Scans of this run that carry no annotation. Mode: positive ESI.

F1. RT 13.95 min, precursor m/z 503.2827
(80.946,4) / (139.035,6) / (158.960,4) / (168.079,4) / (184.885,4) / (271.037,3) / (309.134,4) / (333.014,3) / (353.230,5) / (381.042,4) / (418.988,3) / (436.923,3) / (457.275,9) / (458.281,3) / (460.009,6) / (468.350,4) / (501.340,10) / (503.283,100)

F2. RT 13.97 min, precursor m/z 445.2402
(107.966,5) / (132.988,3) / (145.048,5) / (160.079,6) / (190.153,3) / (216.914,3) / (246.879,3) / (260.000,3) / (276.958,3) / (279.085,3) / (310.831,3) / (312.172,3) / (390.144,4) / (399.245,9) / (419.978,4) / (443.291,8) / (443.334,21) / (445.238,100)

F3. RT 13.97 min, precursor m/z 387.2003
(80.950,5) / (82.944,12) / (115.965,6) / (131.000,6) / (151.152,7) / (160.016,5) / (184.886,4) / (216.923,8) / (231.021,6) / (234.240,6) / (316.718,5) / (329.160,4) / (341.197,16) / (348.974,4) / (384.847,3) / (385.259,71) / (385.319,8) / (387.201,100)

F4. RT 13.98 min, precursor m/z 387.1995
(80.944,8) / (82.940,6) / (183.033,6) / (190.895,6) / (205.042,7) / (208.866,7) / (217.030,9) / (218.921,7) / (230.989,6) / (241.150,17) / (304.960,6) / (341.203,6) / (342.214,7) / (343.988,6) / (385.261,57) / (385.290,28) / (385.358,8) / (387.203,100)

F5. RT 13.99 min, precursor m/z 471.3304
(123.044,6) / (133.970,4) / (135.002,4) / (140.955,4) / (188.909,5) / (268.958,4) / (300.931,4) / (306.252,4) / (354.225,7) / (362.150,4) / (391.710,4) / (405.851,4) / (449.994,4) / (468.807,5) / (469.232,13) / (469.331,7) / (469.372,4) / (471.328,100)

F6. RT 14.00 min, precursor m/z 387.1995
(80.951,14) / (139.075,8) / (184.890,7) / (216.927,5) / (216.986,6) / (217.934,10) / (241.169,6) / (259.139,8) / (284.802,7) / (324.204,6) / (324.705,6) / (341.195,13) / (343.990,6) / (375.760,6) / (385.187,6) / (385.229,31) / (385.257,79) / (387.196,100)

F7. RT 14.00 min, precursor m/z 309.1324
(80.949,26) / (91.036,7) / (140.902,16) / (142.898,9) / (148.938,12) / (162.904,10) / (174.939,8) / (184.888,11) / (193.168,12) / (252.969,15) / (267.293,8) / (268.291,9) / (269.294,7) / (289.235,10) / (302.962,7) / (307.150,8) / (307.222,10) / (309.135,100)

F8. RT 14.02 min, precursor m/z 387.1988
(80.947,5) / (90.978,3) / (150.935,6) / (154.963,14) / (158.970,3) / (190.901,4) / (216.924,6) / (218.920,2) / (287.080,3) / (294.804,3) / (302.892,6) / (318.017,3) / (341.201,5) / (364.816,2) / (382.944,3) / (385.208,7) / (385.255,35) / (387.201,100)

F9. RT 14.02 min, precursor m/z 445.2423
(80.950,5) / (90.977,5) / (125.981,6) / (168.102,4) / (184.891,4) / (206.994,4) / (222.981,5) / (226.941,5) / (273.152,6) / (327.167,5) / (351.801,4) / (376.957,7) / (399.240,12) / (404.980,5) / (406.975,7) / (443.297,11) / (443.335,13) / (445.242,100)

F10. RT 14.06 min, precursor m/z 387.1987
(80.950,20) / (90.975,4) / (121.096,5) / (191.031,7) / (216.925,7) / (218.849,3) / (218.917,8) / (243.943,4) / (341.187,11) / (342.770,4) / (344.216,5) / (346.991,3) / (384.275,6) / (385.086,5) / (385.186,4) / (385.250,28) / (385.295,23) / (387.199,100)

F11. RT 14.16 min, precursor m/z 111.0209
(88.002,43) / (97.009,53) / (100.010,33) / (106.015,65) / (109.021,100)

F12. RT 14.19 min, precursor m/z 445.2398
(80.948,4) / (89.058,5) / (107.970,4) / (133.086,4) / (161.020,4) / (276.082,4) / (278.803,5) / (300.820,4) / (344.738,4) / (389.220,5) / (399.243,6) / (402.733,4) / (404.992,4) / (429.523,5) / (443.232,4) / (443.297,15) / (443.339,20) / (445.242,100)

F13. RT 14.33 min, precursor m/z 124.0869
(123.058,5) / (123.092,16) / (123.965,11) / (124.087,100)

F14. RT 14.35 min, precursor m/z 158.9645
(90.977,100)

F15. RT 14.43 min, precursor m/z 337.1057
(80.914,13) / (80.945,7) / (107.966,16) / (114.093,13) / (135.009,11) / (159.141,10) / (163.040,8) / (174.998,8) / (181.089,13) / (190.901,27) / (253.998,10) / (265.168,5) / (266.894,8) / (276.894,14) / (316.999,12) / (329.993,11) / (335.223,20) / (337.105,100)

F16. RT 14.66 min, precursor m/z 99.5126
(76.934,4) / (78.999,5) / (87.979,3) / (88.005,33) / (88.124,2) / (88.863,3) / (92.946,3) / (94.945,2) / (97.010,100)

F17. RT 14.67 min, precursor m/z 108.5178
(78.000,19) / (86.006,17) / (87.004,51) / (89.001,15) / (89.958,8) / (93.007,12) / (96.009,100) / (96.993,14) / (97.008,36) / (97.950,25) / (98.013,83) / (99.954,12) / (101.014,10) / (103.893,7) / (105.015,16) / (106.016,24) / (107.007,8) / (107.018,13)

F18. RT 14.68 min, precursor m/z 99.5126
(74.935,3) / (78.999,6) / (85.939,2) / (87.004,15) / (88.004,32) / (89.003,8) / (92.945,3) / (96.007,4) / (97.010,100) / (97.031,3) / (97.123,4) / (98.007,20)

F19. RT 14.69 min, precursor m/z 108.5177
(76.994,3) / (77.998,3) / (82.996,2) / (83.918,3) / (86.007,12) / (87.004,100) / (95.011,9) / (96.009,63) / (96.998,3) / (97.010,5) / (98.013,32) / (98.887,3) / (99.015,4) / (99.947,6) / (100.012,4) / (100.945,3) / (105.955,3) / (106.017,19)

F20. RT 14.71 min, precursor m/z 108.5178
(79.013,3) / (82.993,6) / (86.005,16) / (87.004,97) / (88.032,4) / (90.946,5) / (95.012,12) / (95.031,6) / (96.010,100) / (97.009,3) / (98.013,38) / (98.960,3) / (99.010,3) / (99.108,3) / (99.950,4) / (100.015,4) / (105.015,3) / (106.015,13)

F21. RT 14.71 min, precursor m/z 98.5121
(78.999,7) / (83.086,4) / (87.005,100) / (87.075,4) / (88.005,26) / (88.933,6) / (89.002,6) / (90.947,21) / (94.053,9) / (95.013,7) / (96.010,87) / (96.982,3) / (97.010,51)

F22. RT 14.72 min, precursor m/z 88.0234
(74.937,31) / (83.523,28) / (86.005,100) / (86.507,41)

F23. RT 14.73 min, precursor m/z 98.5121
(77.998,2) / (82.011,3) / (82.998,5) / (84.948,2) / (86.005,9) / (86.884,6) / (87.005,82) / (87.067,4) / (88.005,9) / (88.927,2) / (90.013,4) / (90.950,9) / (95.011,4) / (96.009,100) / (97.009,20)

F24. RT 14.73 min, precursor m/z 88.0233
(78.002,43) / (83.349,62) / (84.658,65) / (86.006,100)

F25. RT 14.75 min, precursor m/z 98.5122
(77.999,10) / (86.007,10) / (87.004,87) / (87.037,2) / (87.100,2) / (88.004,7) / (88.020,4) / (89.940,2) / (90.932,3) / (90.948,8) / (95.010,3) / (95.971,4) / (96.009,100) / (97.011,25)

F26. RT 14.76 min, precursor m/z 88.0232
(77.003,46) / (77.999,100) / (86.004,73)

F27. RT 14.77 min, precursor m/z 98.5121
(74.953,2) / (77.001,1) / (77.999,6) / (86.005,9) / (87.004,100) / (87.095,2) / (90.949,6) / (95.009,7) / (96.009,99) / (97.011,8)

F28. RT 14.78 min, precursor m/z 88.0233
(74.921,26) / (77.001,22) / (77.999,65) / (82.987,18) / (86.006,100) / (86.111,20)

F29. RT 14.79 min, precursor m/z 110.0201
(77.999,7) / (86.007,4) / (87.004,100) / (88.005,1) / (88.022,1) / (90.950,2) / (95.012,6) / (96.009,96) / (97.010,5) / (98.014,15) / (99.013,38) / (99.949,3) / (100.015,1) / (105.016,10) / (106.015,2) / (107.018,1) / (108.019,4) / (110.020,8)

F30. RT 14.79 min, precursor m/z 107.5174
(74.974,17) / (84.005,12) / (84.016,17) / (86.008,54) / (87.005,52) / (93.019,51) / (95.011,100) / (95.066,8) / (96.006,16) / (96.120,7) / (97.950,9) / (98.016,18) / (104.904,8) / (105.018,13)

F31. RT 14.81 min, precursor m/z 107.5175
(86.007,96) / (87.005,100) / (88.004,25) / (88.947,15) / (90.950,23) / (94.016,26) / (95.010,23) / (96.012,21) / (97.916,9) / (97.953,12) / (98.014,52) / (104.023,32) / (105.017,29)

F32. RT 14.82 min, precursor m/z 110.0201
(77.999,9) / (86.006,2) / (87.004,100) / (88.006,2) / (90.010,2) / (90.948,2) / (95.012,5) / (96.009,87) / (97.009,5) / (98.014,18) / (99.013,38) / (99.947,4) / (105.014,8) / (106.014,2) / (107.017,1) / (108.017,2) / (110.020,3)

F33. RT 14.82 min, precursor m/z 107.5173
(85.877,6) / (86.006,100) / (87.005,10) / (88.952,8) / (89.948,10) / (93.020,14) / (95.012,72) / (96.009,10) / (97.953,19) / (98.010,9) / (103.993,10) / (104.020,9)

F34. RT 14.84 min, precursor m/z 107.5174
(77.998,12) / (85.007,25) / (86.007,100) / (87.003,49) / (93.020,23) / (95.014,42) / (96.008,37) / (97.009,8) / (97.111,9) / (97.952,18) / (98.014,26) / (102.024,19) / (104.018,33)

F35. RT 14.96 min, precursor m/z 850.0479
(171.999,12) / (185.943,10) / (215.033,10) / (245.938,15) / (296.008,9) / (337.958,9) / (431.956,22) / (471.967,9) / (543.962,27) / (563.967,23) / (635.973,8) / (656.964,8) / (675.989,25) / (676.980,14) / (694.045,10) / (807.999,86) / (809.001,23) / (850.050,100)

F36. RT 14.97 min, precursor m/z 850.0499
(228.914,12) / (245.938,29) / (248.922,19) / (273.931,10) / (288.878,13) / (317.940,15) / (319.936,29) / (329.981,13) / (431.954,19) / (523.967,15) / (543.956,35) / (563.970,33) / (675.977,47) / (693.995,14) / (808.012,100) / (808.952,12) / (809.018,21) / (850.047,81)

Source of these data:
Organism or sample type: Mus musculus
Instrument: maXis
Sample: material: small intestine; treatment: control with PIC
Study: CalTech murine model autism study
Tags: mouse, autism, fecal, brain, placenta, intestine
